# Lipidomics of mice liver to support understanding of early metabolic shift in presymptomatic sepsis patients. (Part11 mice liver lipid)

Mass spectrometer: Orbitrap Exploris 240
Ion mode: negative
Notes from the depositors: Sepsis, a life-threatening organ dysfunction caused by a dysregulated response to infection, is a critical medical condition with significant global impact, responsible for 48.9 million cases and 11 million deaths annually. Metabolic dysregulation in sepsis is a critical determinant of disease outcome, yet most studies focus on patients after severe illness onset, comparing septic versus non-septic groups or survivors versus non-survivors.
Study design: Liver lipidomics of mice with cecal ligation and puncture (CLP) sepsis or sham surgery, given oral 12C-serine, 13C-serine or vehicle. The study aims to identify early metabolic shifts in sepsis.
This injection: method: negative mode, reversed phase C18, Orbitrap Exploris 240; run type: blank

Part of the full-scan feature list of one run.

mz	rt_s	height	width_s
393.171	730	2.6e4	14
414.882	731	3.2e4	12
512.166	731	3.0e4	29
452.845	732	2.9e4	31
690.778	733	3.5e4	19
556.807	733	3.0e4	9
384.935	734	3.2e4	17
557.816	734	2.7e4	7
310.859	734	2.6e4	27
696.794	734	4.8e4	64
718.786	734	3.3e4	25
520.832	734	3.3e4	25
328.881	734	3.3e4	17
568.830	734	3.1e4	3
358.860	734	2.4e4	30
476.852	735	2.7e4	21
362.941	736	4.8e4	9
650.803	736	3.3e4	29
225.002	737	3.0e4	7
212.946	737	2.9e4	79
436.816	738	3.6e4	22
311.934	738	3.2e4	3
263.852	738	3.0e4	65
201.822	738	2.7e4	5
310.905	738	2.4e4	8
297.003	738	2.5e4	3
257.955	739	3.4e4	17
329.085	739	2.7e4	15
490.816	739	2.4e4	7
216.781	740	3.3e4	34
232.922	740	2.5e4	60
424.843	740	3.9e4	21
543.225	740	2.6e4	13
790.783	741	3.4e4	12
832.767	741	3.0e4	23
269.933	741	2.9e4	23
978.704	741	2.7e4	5
379.155	742	2.9e4	11
784.765	742	3.3e4	8
622.788	742	2.8e4	11
362.936	743	4.2e4	17
493.111	743	2.4e4	13
774.745	744	3.5e4	21
374.846	744	3.0e4	38
630.805	744	2.8e4	19
346.882	744	2.6e4	7
272.959	745	3.4e4	57
848.748	745	3.1e4	31
206.855	745	3.0e4	48
571.851	745	2.4e4	18
608.331	745	4.1e4	11
324.882	745	2.8e4	25
341.913	746	3.2e4	60
300.013	747	2.8e4	10
509.879	748	3.0e4	26
219.026	748	2.7e4	5
418.071	748	2.6e4	6
348.984	748	2.5e4	13
329.085	748	2.5e4	23
352.912	749	2.9e4	15
362.934	749	3.9e4	9
826.751	749	2.8e4	8
548.852	751	3.0e4	13
535.289	751	2.7e4	11
367.906	751	2.7e4	11
306.909	752	2.9e4	15
587.836	753	3.2e4	18
760.762	753	4.2e4	12
265.850	753	3.6e4	19
557.816	753	2.9e4	28
519.849	753	2.8e4	9
598.855	753	2.7e4	13
234.761	753	2.4e4	13
624.792	754	2.9e4	17
311.875	754	2.5e4	30
208.977	755	3.8e4	106
572.790	755	3.0e4	23
227.494	755	2.9e4	31
656.810	756	3.5e4	16
373.904	756	2.7e4	7
517.112	756	2.5e4	15
280.905	757	3.7e4	18
462.818	757	2.6e4	13
322.873	757	2.5e4	12
622.856	757	5.4e4	79
612.827	757	2.9e4	4
336.931	758	3.2e4	15
326.904	758	3.1e4	19
452.863	759	3.3e4	24
260.983	759	3.2e4	13
436.816	759	3.1e4	45
842.795	759	2.6e4	14
257.955	759	2.5e4	24
660.765	761	2.7e4	9
452.845	761	2.6e4	32
322.905	761	2.5e4	14
391.031	761	2.5e4	22
562.817	761	3.2e4	31
320.875	761	3.1e4	10
309.860	761	2.6e4	11
780.825	761	2.5e4	11
227.796	762	3.6e4	9
271.921	762	3.3e4	39
656.808	762	3.2e4	5
420.841	763	4.6e4	5
225.798	763	4.3e4	9
227.894	763	4.2e4	8
205.988	763	3.9e4	8
684.827	763	3.5e4	51
618.784	763	3.2e4	8
416.074	763	3.1e4	6
544.839	763	2.7e4	5
826.751	763	2.6e4	9
362.937	763	2.5e4	3
836.779	765	3.0e4	33
616.224	765	2.5e4	4
517.112	765	2.5e4	3
593.122	765	2.5e4	12
214.783	766	3.6e4	31
690.778	766	2.8e4	13
290.934	767	5.5e4	68
842.795	767	3.1e4	6
630.804	767	3.0e4	11
526.848	767	3.5e4	31
616.839	767	3.0e4	19
269.933	767	2.8e4	4
366.911	767	2.5e4	10
764.781	768	3.4e4	15
702.749	768	3.1e4	10
429.876	768	2.9e4	4
410.899	769	3.5e4	53
692.779	769	3.4e4	18
234.761	769	2.7e4	7
568.831	769	2.6e4	17
640.837	769	2.6e4	43
248.849	769	2.5e4	17
441.892	770	3.4e4	48
463.896	770	2.5e4	9
848.748	771	3.8e4	5
690.844	771	3.5e4	16
216.937	771	3.1e4	26
790.783	771	2.8e4	13
544.840	772	3.0e4	7
514.833	773	5.5e4	17
582.818	773	4.4e4	28
716.776	773	2.8e4	15
310.906	773	2.4e4	17
313.968	773	4.8e4	17
344.884	773	3.3e4	37
222.811	773	2.7e4	31
520.832	775	4.1e4	43
203.978	775	3.4e4	12
698.790	775	2.5e4	8
718.788	776	2.8e4	9
232.764	776	2.8e4	13
322.845	777	2.5e4	15
306.909	777	2.7e4	17
211.949	778	4.1e4	33
650.804	779	3.4e4	13
258.951	779	2.7e4	9
312.857	779	2.6e4	15
239.903	779	3.4e4	22
248.849	779	2.6e4	15
690.778	779	2.6e4	7
328.880	779	2.6e4	14
225.798	779	2.6e4	8
220.845	779	2.5e4	12
728.813	780	3.4e4	38
366.911	780	3.1e4	8
374.907	780	2.9e4	5
306.859	781	2.9e4	19
587.836	781	2.7e4	9
232.922	781	2.8e4	9
606.196	782	2.8e4	11
216.781	783	3.3e4	31
265.904	785	3.1e4	33
452.863	785	3.8e4	24
515.115	786	5.7e4	19
362.936	786	3.5e4	17
650.800	786	3.3e4	13
433.871	786	3.1e4	26
208.977	786	3.1e4	16
349.944	787	3.6e4	3
515.838	787	2.7e4	16
496.103	787	4.6e4	30
512.166	787	4.2e4	35
608.192	787	3.4e4	14
320.875	787	3.4e4	12
340.203	787	3.3e4	18
309.174	787	3.3e4	24
374.846	787	3.2e4	16
636.819	787	2.9e4	13
284.925	787	2.7e4	8
391.031	788	3.8e4	32
780.760	788	2.7e4	16
346.881	788	2.5e4	21
493.111	789	2.9e4	19
407.187	789	2.8e4	12
401.882	789	2.7e4	20
216.846	789	5.1e4	18
243.947	789	3.7e4	34
447.849	789	3.4e4	9
225.798	789	3.3e4	4
495.221	789	2.7e4	5
396.891	789	2.4e4	15
1099.272	790	5.4e4	3
495.244	790	4.9e4	21
517.112	790	4.8e4	16
416.074	790	4.1e4	34
444.106	790	3.2e4	21
208.936	790	3.0e4	43
594.837	790	2.6e4	5
361.889	791	3.6e4	15
574.176	791	3.0e4	4
510.821	791	3.0e4	5
478.390	791	2.9e4	7
225.002	791	2.8e4	27
718.790	791	2.7e4	7
589.840	791	2.7e4	11
460.104	792	3.5e4	58
482.870	792	3.5e4	24
293.179	792	3.1e4	35
337.205	792	2.8e4	7
290.873	793	4.3e4	29
348.984	793	4.3e4	26
521.854	793	3.1e4	9
260.932	793	2.7e4	6
205.988	793	2.9e4	9
311.934	793	2.8e4	5
618.221	794	4.6e4	34
593.853	794	4.0e4	18
222.028	794	3.7e4	37
344.885	794	3.2e4	24
244.888	794	2.8e4	12
621.380	794	2.6e4	11
507.293	794	5.0e4	8
274.960	794	4.8e4	16
389.891	794	4.0e4	46
203.060	794	2.4e4	10
543.224	795	5.4e4	14
764.781	795	4.0e4	10
599.870	795	3.2e4	5
328.904	795	2.6e4	54
566.283	796	5.2e4	25
390.873	796	2.9e4	10
656.812	796	4.1e4	10
252.927	796	3.2e4	7
441.892	797	4.0e4	4
506.220	797	3.9e4	24
296.891	797	3.5e4	8
297.003	797	3.4e4	34
305.215	797	3.4e4	24
243.955	797	2.4e4	19
396.891	798	3.4e4	5
661.839	798	3.4e4	9
313.078	798	4.9e4	63
246.965	798	3.4e4	43
509.236	798	3.0e4	5
310.906	798	2.8e4	18
561.229	799	3.6e4	28
677.545	799	3.5e4	3
446.103	799	3.5e4	16
355.101	799	2.8e4	5
582.811	799	2.8e4	18
503.140	800	4.2e4	26
426.848	800	4.1e4	11
208.977	800	3.6e4	23
334.897	800	2.6e4	5
384.161	800	2.5e4	7
378.275	800	4.6e4	23
292.870	800	4.0e4	13
632.815	800	2.7e4	4
340.202	800	2.6e4	5
599.528	801	5.3e4	14
457.879	801	5.0e4	26
453.866	801	3.9e4	18
418.072	801	3.9e4	30
550.857	801	3.6e4	15
650.800	801	3.6e4	17
703.476	801	3.1e4	11
698.795	801	3.0e4	3
467.189	802	4.9e4	27
459.327	802	3.2e4	12
298.887	802	3.1e4	6
214.849	802	4.6e4	27
562.822	802	4.6e4	22
636.822	802	3.3e4	14
323.909	803	3.2e4	12
556.806	803	3.0e4	11
609.329	804	5.2e4	22
520.837	804	4.0e4	7
560.818	804	4.0e4	9
577.868	804	2.9e4	10
449.312	805	4.0e4	43
309.174	805	3.0e4	11
588.824	806	5.1e4	14
452.862	806	4.7e4	3
418.893	806	2.9e4	3
525.866	806	4.3e4	61
317.892	806	3.9e4	26
227.495	806	3.5e4	23
218.844	806	2.8e4	29
628.805	807	4.4e4	24
414.882	807	3.8e4	7
379.921	807	3.1e4	7
347.020	807	2.6e4	28
677.545	808	3.5e4	5
396.891	808	3.4e4	3
622.856	808	3.3e4	14
216.781	808	3.3e4	17
230.900	808	2.7e4	9
305.927	808	3.1e4	40
374.846	808	2.7e4	7
355.158	809	4.1e4	13
690.843	809	3.2e4	5
537.857	809	3.2e4	30
383.189	809	3.1e4	26
696.860	810	4.4e4	7
695.546	810	4.5e4	7
582.815	810	4.4e4	5
446.845	810	3.8e4	6
410.934	810	3.4e4	13
624.794	810	3.0e4	25
328.904	811	4.1e4	5
401.882	811	3.1e4	7
698.793	811	3.0e4	5
280.826	811	2.9e4	5
786.842	812	3.4e4	16
218.934	812	2.6e4	4
319.889	812	3.7e4	15
244.888	812	3.4e4	109
342.051	813	4.3e4	19
842.794	813	3.3e4	13
520.846	813	2.6e4	4
396.891	813	3.3e4	37
376.903	814	2.5e4	9
441.892	815	3.7e4	5
495.220	815	3.6e4	29
221.889	815	3.0e4	18
265.904	815	2.8e4	10
588.826	816	4.4e4	9
329.085	816	3.9e4	18
692.780	816	3.8e4	14
427.858	816	3.0e4	5
690.843	816	2.6e4	9
444.105	817	2.9e4	11
760.768	817	2.8e4	23
311.979	817	2.6e4	5
297.869	817	3.8e4	11
379.920	818	3.5e4	7
205.988	818	3.2e4	33
667.857	818	3.1e4	10
229.874	818	2.4e4	34
446.103	819	2.6e4	7
564.821	819	3.3e4	9
203.941	819	3.1e4	22
334.897	819	3.0e4	13
456.862	820	3.8e4	17
434.872	821	2.9e4	3
302.899	821	5.3e4	121
299.866	821	3.2e4	9
657.827	821	2.9e4	19
796.800	822	4.2e4	22
418.894	822	2.5e4	11
249.905	823	2.5e4	18
550.857	823	3.2e4	64
469.870	824	3.3e4	67
566.284	824	2.6e4	11
729.827	824	2.6e4	40
252.927	825	2.8e4	36
309.174	825	3.0e4	9
458.864	826	3.5e4	73
420.898	826	2.9e4	7
682.818	826	2.8e4	31
434.872	826	2.8e4	5
218.817	826	2.6e4	26
286.862	826	2.5e4	7
782.764	826	2.5e4	7
650.802	827	3.7e4	22
772.797	827	3.1e4	12
374.846	827	3.1e4	47
719.799	827	3.0e4	9
714.773	827	2.9e4	9
452.863	827	3.6e4	26
696.793	827	2.7e4	17
622.856	827	2.6e4	9
628.805	828	3.0e4	13
465.247	828	2.8e4	46
296.951	829	2.5e4	11
459.884	829	2.5e4	11
756.755	829	2.8e4	7
510.821	829	2.4e4	11
520.850	830	2.7e4	9
203.978	830	2.5e4	3
218.844	830	2.5e4	30
219.950	831	3.8e4	36
507.294	831	2.9e4	37
844.802	831	2.6e4	4
391.031	831	3.4e4	25
690.844	831	2.6e4	6
